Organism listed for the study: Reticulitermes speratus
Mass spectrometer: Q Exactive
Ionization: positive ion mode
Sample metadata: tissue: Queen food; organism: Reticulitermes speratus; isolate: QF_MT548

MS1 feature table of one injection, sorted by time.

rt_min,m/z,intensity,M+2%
54.59,554.8692,6.0e4,-
54.59,393.0656,4.9e4,-
54.59,451.8145,4.8e4,-
54.59,577.8360,4.2e4,-
54.59,363.9674,3.6e4,-
54.59,406.9723,3.3e4,-
54.59,630.7705,2.9e4,-
54.59,521.7726,2.8e4,-
54.59,702.5366,2.6e4,-
54.62,361.8717,2.3e4,-
54.65,226.1801,2.9e4,-
54.65,410.7872,2.7e4,-
54.65,424.0249,2.3e4,-
54.68,593.8103,7.5e4,-
54.68,287.2004,3.2e4,-
54.68,631.9631,2.9e4,-
54.68,535.8251,2.7e4,-
54.68,263.0540,2.4e4,-
54.68,590.9271,2.4e4,-
54.68,465.8668,2.4e4,-
54.71,271.1542,2.4e4,-
54.71,478.1781,2.3e4,-
54.74,279.2318,2.3e4,-
54.77,304.2870,2.9e4,-
54.77,456.2202,2.7e4,-
54.81,487.8719,5.3e4,-
54.81,249.2061,5.2e4,-
54.84,556.8555,8.4e4,-
54.84,527.8593,8.0e4,-
54.84,537.7469,7.8e4,-
54.84,553.8587,5.6e4,-
54.84,484.8978,4.0e4,-
54.84,567.9109,3.5e4,-
54.87,530.9030,1.1e5,-
54.87,472.8413,4.9e4,-
54.87,551.7988,3.6e4,-
54.94,227.1641,2.8e4,-
54.94,289.2369,2.5e4,-
54.96,269.2112,9.6e4,-
54.96,403.0752,5.4e4,-
54.96,453.7845,3.0e4,-
54.96,330.2640,2.6e4,-
55.05,595.8092,4.4e4,-
55.05,626.7761,2.3e4,-
55.07,304.2040,3.2e4,-
55.13,365.1193,2.3e4,-
55.15,230.1751,2.9e4,-
55.18,304.2819,4.1e4,-
55.18,311.8560,2.3e4,-
55.21,304.1894,1.1e5,-
55.21,304.3030,9.6e4,-
55.21,399.3470,3.8e4,-
55.21,255.1954,3.1e4,-
55.21,287.1677,3.0e4,-
55.35,304.3162,4.0e4,-
55.35,287.2727,2.3e4,-
55.35,281.2474,2.3e4,-
55.38,305.2359,3.2e4,-
55.38,541.9475,2.5e4,-
55.38,626.7766,2.4e4,-
55.38,408.0511,2.3e4,-
55.40,530.8702,8.9e4,-
55.40,304.2985,7.2e4,-
55.40,581.8301,5.9e4,-
55.40,511.8723,5.3e4,-
55.40,393.0655,3.4e4,-
55.40,527.9062,3.2e4,-
55.40,466.8505,3.0e4,-
55.40,533.7524,2.6e4,-
55.40,299.2581,2.6e4,-
55.40,410.8105,2.5e4,-
55.44,470.8455,1.2e5,-
55.44,269.2473,4.6e4,-
55.44,528.9046,4.1e4,-
55.47,304.2033,4.5e4,-
55.47,465.8669,2.3e4,-
55.47,482.8979,2.3e4,-
55.52,304.1842,5.9e4,-
55.52,287.2771,2.9e4,-
55.52,302.1965,2.6e4,-
55.55,304.3064,1.1e5,-
55.55,254.2116,5.1e4,-
55.55,304.2819,4.8e4,-
55.55,251.1852,4.2e4,-
55.66,304.2718,1.0e5,-
55.71,304.2871,3.1e4,-
55.71,287.2684,2.5e4,-
55.73,304.2980,8.5e4,-
55.73,315.1797,3.0e4,-
55.76,224.1858,8.0e4,-
55.76,304.3127,5.0e4,-
55.76,287.2083,3.4e4,-
55.87,304.3025,1.0e5,-
55.87,245.0952,5.9e4,-
55.94,304.1888,7.8e4,-
56.02,304.2924,5.1e4,-
56.02,304.1834,3.5e4,-
56.02,329.1050,2.9e4,-
56.05,332.2070,3.8e4,-
56.07,328.0111,5.8e4,-
